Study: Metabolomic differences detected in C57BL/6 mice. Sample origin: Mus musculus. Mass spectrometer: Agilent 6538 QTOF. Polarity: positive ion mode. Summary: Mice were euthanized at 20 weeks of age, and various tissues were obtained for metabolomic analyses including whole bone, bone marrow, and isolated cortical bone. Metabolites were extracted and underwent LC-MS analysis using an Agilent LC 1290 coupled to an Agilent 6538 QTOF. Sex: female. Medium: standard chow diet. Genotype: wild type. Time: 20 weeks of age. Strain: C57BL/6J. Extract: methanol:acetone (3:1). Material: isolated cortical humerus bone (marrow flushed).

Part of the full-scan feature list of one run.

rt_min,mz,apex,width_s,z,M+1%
7.13,626.342,1.1e4,7,2,54
7.16,482.353,1.5e5,7,1,25
7.16,504.336,2.3e4,7,1,27
7.16,506.353,1.2e4,7,1,33
7.16,302.632,1.0e4,12,-,-
7.16,566.309,9.7e3,10,1,30
7.18,260.656,8.4e4,8,2,32
7.25,175.113,1.1e4,35,-,-
7.29,175.118,9.4e3,26,-,-
7.34,231.905,1.3e4,105,-,-
7.34,178.884,8.9e3,72,-,-
7.38,204.884,1.4e4,87,-,-
7.38,318.871,1.1e4,97,-,-
7.41,114.914,2.0e4,123,-,-
7.47,214.915,6.5e4,104,1,6
7.50,101.948,1.1e5,853,-,-
7.52,138.097,3.0e4,12,-,-
7.56,188.914,5.5e4,117,-,-
7.61,140.915,1.6e4,106,-,-
7.63,138.101,2.7e4,121,-,-
7.68,230.884,1.9e4,112,-,-
7.68,162.916,1.3e4,116,-,-
7.72,110.067,3.1e4,59,-,-
7.81,143.995,1.2e4,181,-,-
7.88,120.933,9.6e3,26,-,-
7.90,238.997,1.1e4,26,1,8
8.11,109.940,6.7e4,290,-,-
8.72,113.961,1.0e4,259,-,-
8.93,122.961,6.6e4,301,-,-
9.15,138.097,2.1e4,10,-,-
9.24,104.104,9.7e4,10,1,5
9.24,258.107,2.2e4,11,1,13
9.24,280.090,1.0e4,12,1,14
9.27,280.084,9.3e3,12,-,-
9.68,138.097,1.8e4,14,-,-
9.74,220.880,1.2e4,339,-,-
10.04,138.101,1.7e4,18,-,-
10.15,138.097,1.6e4,16,-,-
10.36,138.101,1.6e4,33,-,-
10.67,138.097,1.5e4,25,-,-
10.86,174.874,1.8e4,436,-,-
10.92,138.101,1.3e4,71,1,15
11.02,156.887,1.1e4,421,-,-
11.33,100.953,9.6e3,129,-,-
11.54,118.919,1.3e5,761,-,-
11.72,138.097,1.2e4,12,-,-
11.76,155.900,8.8e3,212,-,-
12.06,138.097,1.2e4,8,-,-
12.20,136.927,1.3e5,763,-,-
12.22,138.101,1.1e4,7,-,-
12.22,234.902,9.9e3,403,-,-
12.31,138.097,1.1e4,19,-,-
12.83,138.097,9.5e3,16,-,-
12.88,138.101,9.6e3,26,-,-
13.19,138.097,9.0e3,27,-,-
17.42,113.006,9.8e3,274,-,-
17.71,106.001,5.8e4,415,-,-
17.94,124.082,3.0e4,14,-,-
18.14,194.932,1.6e4,351,-,-
18.23,131.999,2.1e4,306,-,-
18.35,134.891,9.0e3,63,-,-
18.58,104.005,3.0e4,274,-,-
18.62,193.923,8.5e3,20,-,-
18.94,109.940,9.2e4,214,-,-
19.03,122.961,9.4e4,210,-,-
19.14,140.956,8.8e3,262,-,-
19.19,193.928,1.2e4,15,-,-
19.21,134.891,1.6e4,157,-,-
19.23,141.953,9.4e3,136,-,-
19.30,175.915,1.1e4,188,-,-
19.48,141.957,8.4e3,22,-,-
19.51,152.901,1.2e4,195,-,-
19.62,113.961,1.6e4,192,-,-
19.69,124.082,1.6e4,15,-,-
19.94,193.923,1.0e4,29,-,-
20.28,193.928,9.2e3,34,-,-
20.71,124.082,1.8e4,11,-,-
22.00,164.925,3.5e4,27,-,-
22.12,107.965,3.6e4,29,-,-
22.16,147.087,1.1e4,37,-,-
22.18,124.082,1.6e6,29,1,8
22.21,138.101,2.0e5,23,1,9
22.21,152.115,2.8e4,26,-,-
22.21,166.128,2.0e4,30,1,14
22.23,217.097,1.2e4,18,-,-
22.32,437.190,8.5e3,42,-,-
22.34,184.883,8.4e3,41,1,15
22.37,217.103,1.2e4,30,-,-
22.39,243.936,1.1e4,52,-,-
22.59,284.326,1.8e4,64,1,23
22.80,137.106,1.8e4,116,-,-
22.84,420.875,9.8e3,11,-,-
22.89,200.950,1.3e4,102,-,-
22.93,216.918,2.9e4,119,-,-
22.96,702.859,9.5e3,20,-,-
22.98,352.890,8.6e3,109,-,-
23.00,218.915,1.1e4,110,-,-
23.07,336.925,8.4e3,16,-,-
23.09,488.867,8.4e3,113,-,-
23.12,556.856,8.4e3,97,-,-
23.16,420.882,9.7e3,16,-,-
23.30,138.097,6.2e4,30,-,-
23.46,540.878,9.4e3,101,-,-
23.46,828.802,8.4e3,101,-,-
23.48,608.866,1.2e4,104,-,-
23.48,420.882,1.0e4,11,-,-
23.57,760.812,9.9e3,108,-,-
23.57,676.854,8.8e3,93,-,-
23.62,138.101,6.5e4,16,1,9
23.66,362.917,2.7e4,26,-,-
23.71,362.924,2.7e4,63,-,-
23.73,702.859,2.3e4,8,1,14
23.73,974.801,1.0e4,80,-,-
23.73,1042.789,8.8e3,65,-,-
23.75,692.827,1.0e4,108,-,-
23.93,138.101,5.4e4,14,-,-
24.07,137.110,1.5e4,26,-,-
24.25,217.097,8.9e3,11,-,-
24.39,138.101,4.0e4,14,-,-
24.59,138.097,3.6e4,22,-,-
24.66,362.917,1.8e4,11,-,-
